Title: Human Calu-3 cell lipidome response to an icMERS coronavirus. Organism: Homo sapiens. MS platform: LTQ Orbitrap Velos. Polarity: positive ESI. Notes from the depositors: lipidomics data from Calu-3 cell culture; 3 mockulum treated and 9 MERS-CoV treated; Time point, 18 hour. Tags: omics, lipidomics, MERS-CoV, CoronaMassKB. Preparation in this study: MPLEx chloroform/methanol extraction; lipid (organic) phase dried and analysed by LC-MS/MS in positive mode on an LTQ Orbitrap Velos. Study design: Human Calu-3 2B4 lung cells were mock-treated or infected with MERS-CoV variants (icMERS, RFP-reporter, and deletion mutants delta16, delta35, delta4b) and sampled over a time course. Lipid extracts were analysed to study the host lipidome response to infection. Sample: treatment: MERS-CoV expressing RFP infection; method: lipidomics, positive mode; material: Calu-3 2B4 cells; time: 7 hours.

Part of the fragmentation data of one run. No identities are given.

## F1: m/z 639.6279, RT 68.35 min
155.0605 | 10; 173.1220 | 14; 201.0889 | 68; 284.2981 | 10; 295.1070 | 8; 325.2939 | 10; 380.3313 | 10; 387.3740 | 9; 415.1441 | 11; 480.4970 | 8; 485.5104 | 9; 537.5983 | 8; 544.9486 | 9; 579.3803 | 26; 581.3937 | 38; 582.1745 | 17; 583.4782 | 23; 595.2549 | 8; 621.6719 | 127; 622.6496 | 42; 623.4804 | 9; 639.6266 | 1000

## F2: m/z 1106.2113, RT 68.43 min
296.3312 | 65; 297.3346 | 47; 552.6083 | 582; 553.6111 | 1000; 554.6141 | 454; 555.6151 | 36

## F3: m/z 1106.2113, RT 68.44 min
552.8871 | 895; 553.6505 | 1000; 554.5353 | 227

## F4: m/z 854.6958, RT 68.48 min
183.9704 | 1000; 504.4918 | 39; 535.4783 | 40; 553.6163 | 39; 579.7209 | 46; 655.5989 | 42; 769.6398 | 44; 794.6548 | 44; 795.7911 | 237; 796.7314 | 49; 835.9107 | 37; 837.0671 | 114; 837.8273 | 65

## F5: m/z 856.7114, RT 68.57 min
184.0034 | 1000; 592.6047 | 33; 715.7146 | 37; 771.8487 | 49; 796.7656 | 32; 838.8057 | 77; 839.8317 | 50

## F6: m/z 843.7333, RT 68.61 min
183.9495 | 526; 184.9106 | 19; 281.1418 | 23; 495.5003 | 71; 496.4831 | 137; 521.5018 | 37; 522.4752 | 83; 524.5800 | 16; 569.4612 | 21; 570.4805 | 50; 585.5508 | 16; 597.6019 | 51; 598.5239 | 112; 625.6635 | 26; 626.5872 | 64; 702.7865 | 17; 719.7047 | 48; 808.8169 | 25; 825.1458 | 16; 825.8199 | 205; 826.7152 | 393; 843.7221 | 1000

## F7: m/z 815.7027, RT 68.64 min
183.9810 | 1000; 392.3303 | 49; 393.4315 | 48; 476.5161 | 59; 477.4083 | 83; 757.7037 | 32; 797.7859 | 300; 799.7639 | 32

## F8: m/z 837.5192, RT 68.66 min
340.1103 | 127; 445.5238 | 519; 462.3252 | 37; 463.5271 | 1000; 778.7313 | 122; 819.9684 | 60; 820.6046 | 97

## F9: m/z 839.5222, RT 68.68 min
305.3103 | 32; 339.9810 | 128; 341.0685 | 55; 342.0187 | 51; 446.5198 | 229; 447.5342 | 272; 463.4332 | 688; 464.5210 | 391; 465.4996 | 557; 563.6458 | 43; 564.6519 | 113; 754.5046 | 47; 762.6578 | 77; 779.6536 | 349; 780.7333 | 1000; 781.7311 | 38; 792.6217 | 159; 820.2860 | 39; 821.0368 | 55; 821.9167 | 179; 822.6159 | 196

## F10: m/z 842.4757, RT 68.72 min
95.0852 | 39; 184.0731 | 1000; 203.1791 | 42; 495.4405 | 130; 521.4562 | 145; 569.4563 | 69; 597.4866 | 83; 625.5179 | 74; 842.4755 | 300

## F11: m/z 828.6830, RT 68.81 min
183.9562 | 1000; 687.6486 | 60; 768.7946 | 31; 769.7026 | 45; 810.8242 | 75

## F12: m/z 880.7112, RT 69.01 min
183.9399 | 913; 311.2136 | 45; 535.5092 | 855; 579.6372 | 39; 595.5974 | 32; 605.6888 | 50; 607.6569 | 43; 623.6017 | 43; 633.6547 | 89; 635.6504 | 58; 697.6536 | 43; 739.7451 | 47; 820.7001 | 300; 821.6870 | 1000; 822.8190 | 38; 824.7056 | 34; 837.7189 | 80; 861.8953 | 35; 862.9114 | 79; 863.8453 | 215

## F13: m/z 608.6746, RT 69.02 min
282.3152 | 10; 284.2941 | 43; 285.2976 | 44; 286.3006 | 8; 296.3308 | 38; 298.3085 | 7; 300.3256 | 100; 327.3435 | 6; 328.3590 | 7; 338.3757 | 5; 340.3570 | 25; 341.3591 | 42; 342.3633 | 10; 352.3940 | 26; 356.3887 | 68; 357.3958 | 5; 370.3657 | 12; 495.2679 | 7; 496.2693 | 22; 552.3290 | 8; 590.6608 | 24; 608.6683 | 1000

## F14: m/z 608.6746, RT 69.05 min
139.1264 | 33; 153.0948 | 36; 300.3493 | 76; 340.4032 | 31; 356.4311 | 60; 552.4193 | 136; 590.1112 | 44; 590.9099 | 227; 591.7261 | 1000

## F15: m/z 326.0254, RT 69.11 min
196.1331 | 33; 251.0987 | 62; 265.9460 | 1000; 266.9637 | 460; 268.0902 | 54; 272.2477 | 40; 284.1176 | 73; 290.3132 | 61; 291.3125 | 41; 297.7360 | 33; 308.2572 | 312; 309.1553 | 136

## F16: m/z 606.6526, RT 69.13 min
267.3032 | 50; 270.2908 | 33; 284.2969 | 560; 295.3675 | 49; 300.3252 | 450; 340.3908 | 397; 495.4691 | 159; 514.6063 | 34; 532.7169 | 40; 544.7100 | 32; 546.5878 | 43; 547.5038 | 90; 548.7404 | 46; 550.5411 | 40; 551.4395 | 1000; 564.9542 | 33; 570.6199 | 53; 571.5151 | 60; 588.6848 | 410; 589.7266 | 521; 598.0929 | 65

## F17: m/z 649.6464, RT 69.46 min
127.0831 | 226; 141.0944 | 294; 155.0679 | 217; 169.0522 | 296; 183.1013 | 314; 197.1441 | 407; 211.2342 | 353; 225.1623 | 401; 239.1357 | 587; 253.2484 | 339; 267.2506 | 313; 297.2273 | 552; 337.3579 | 621; 351.4021 | 148; 375.3932 | 795; 379.4036 | 185; 393.4146 | 1000; 407.4393 | 184; 593.4556 | 194; 607.5117 | 267; 631.6905 | 427; 632.6305 | 195

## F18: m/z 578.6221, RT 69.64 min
239.2842 | 234; 240.2590 | 226; 265.2798 | 385; 266.3271 | 301; 322.3209 | 166; 560.6509 | 1000; 561.6640 | 978

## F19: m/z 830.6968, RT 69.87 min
183.9794 | 1000; 573.5478 | 61; 574.5914 | 80; 576.5358 | 53; 601.5543 | 77; 602.5654 | 101; 689.7242 | 85; 811.8246 | 38; 812.7862 | 109

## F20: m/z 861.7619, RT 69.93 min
184.1420 | 104; 423.2852 | 94; 505.5626 | 94; 537.6733 | 181; 538.6798 | 154; 539.7346 | 96; 540.5737 | 150; 549.6152 | 317; 563.5770 | 120; 576.3448 | 100; 587.6334 | 152; 592.5563 | 113; 676.6185 | 160; 737.7693 | 173; 799.7186 | 96; 801.7241 | 328; 802.8586 | 109; 803.7584 | 185; 826.6852 | 98; 843.1038 | 136; 843.9640 | 800; 844.9117 | 1000

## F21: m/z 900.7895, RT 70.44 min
287.1887 | 30; 313.2311 | 64; 314.2304 | 50; 551.5629 | 95; 552.5378 | 247; 553.5957 | 142; 577.5877 | 144; 578.5657 | 387; 579.5509 | 284; 599.5591 | 47; 600.5449 | 59; 601.6104 | 66; 625.5635 | 101; 626.5892 | 359; 627.5579 | 364; 865.8325 | 42; 882.8686 | 262; 883.7930 | 1000

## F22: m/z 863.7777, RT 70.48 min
313.2757 | 384; 339.3941 | 174; 533.5751 | 229; 551.4799 | 739; 552.6072 | 226; 563.4915 | 202; 564.6251 | 277; 566.5740 | 217; 577.6473 | 297; 578.6772 | 211; 579.5282 | 171; 589.5961 | 508; 590.5843 | 392; 604.6729 | 261; 605.6870 | 171; 606.7352 | 224; 607.5790 | 279; 804.7801 | 203; 828.6829 | 275; 845.0321 | 309; 845.8254 | 661; 846.7852 | 1000

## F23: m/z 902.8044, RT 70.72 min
577.5646 | 63; 578.5840 | 87; 579.5852 | 78; 601.5904 | 348; 602.6094 | 1000; 603.5752 | 975; 604.5865 | 344; 605.5704 | 308; 628.6071 | 59; 629.5794 | 49; 630.5935 | 33; 631.5922 | 39; 843.6161 | 44; 867.8414 | 111; 884.8249 | 234; 885.8224 | 955

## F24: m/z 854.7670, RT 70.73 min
184.1015 | 63; 240.2566 | 54; 311.2824 | 47; 509.5382 | 711; 510.5368 | 989; 571.5640 | 191; 572.5582 | 391; 573.5176 | 252; 574.6038 | 146; 575.6604 | 99; 596.6225 | 51; 597.5944 | 353; 598.5516 | 1000; 599.5452 | 459; 600.6730 | 250; 601.6324 | 179; 609.6176 | 47; 610.6796 | 192; 626.6721 | 141; 627.7408 | 51; 837.9248 | 115; 838.8152 | 642

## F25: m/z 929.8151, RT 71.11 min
578.6205 | 83; 579.5992 | 179; 580.6717 | 97; 581.7007 | 51; 601.6163 | 94; 602.6043 | 38; 606.6711 | 48; 607.6935 | 53; 627.6418 | 62; 628.6191 | 91; 629.6451 | 119; 630.6958 | 86; 645.5330 | 112; 646.5737 | 53; 654.6465 | 67; 655.6342 | 127; 656.6534 | 130; 673.6594 | 96; 674.5875 | 44; 894.8866 | 55; 911.8343 | 122; 912.8705 | 1000

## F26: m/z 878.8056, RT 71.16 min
577.6536 | 334; 578.5909 | 1000; 579.5643 | 938; 603.5844 | 113; 604.6092 | 407; 605.5742 | 418; 819.6529 | 37; 860.8314 | 48; 861.8242 | 304

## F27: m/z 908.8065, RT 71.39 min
95.0853 | 56; 109.1010 | 33; 121.1006 | 45; 135.1170 | 50; 184.0732 | 81; 247.2429 | 34; 265.2521 | 138; 305.2454 | 38; 597.4834 | 34; 601.5206 | 36; 603.5342 | 918; 604.5384 | 480; 605.5480 | 30; 623.4966 | 50; 625.5161 | 1000; 626.5197 | 545; 627.5309 | 36; 651.5273 | 37

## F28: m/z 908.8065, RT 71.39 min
311.2649 | 45; 563.6098 | 1000; 603.6141 | 41; 609.6151 | 131; 623.5817 | 42; 625.6289 | 647; 626.6228 | 308; 627.6404 | 39; 635.6569 | 33; 649.6706 | 44; 651.6436 | 195; 891.8472 | 471

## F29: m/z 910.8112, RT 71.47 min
121.0501 | 170; 127.0121 | 210; 147.1470 | 183; 184.0737 | 464; 185.0199 | 181; 219.7986 | 179; 235.1407 | 203; 313.2507 | 261; 314.2580 | 245; 319.9534 | 159; 591.9005 | 206; 604.5360 | 476; 605.5416 | 361; 606.5434 | 236; 626.5206 | 510; 627.5241 | 1000; 628.5283 | 198; 820.3527 | 192

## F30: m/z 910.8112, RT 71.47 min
311.2551 | 39; 312.2029 | 41; 563.5907 | 323; 564.5926 | 960; 565.5837 | 897; 609.5378 | 34; 610.5842 | 122; 611.6090 | 151; 625.5750 | 90; 626.5838 | 151; 627.5740 | 179; 628.6437 | 31; 650.5697 | 32; 651.5814 | 105; 652.6257 | 203; 653.6110 | 260; 893.7886 | 1000
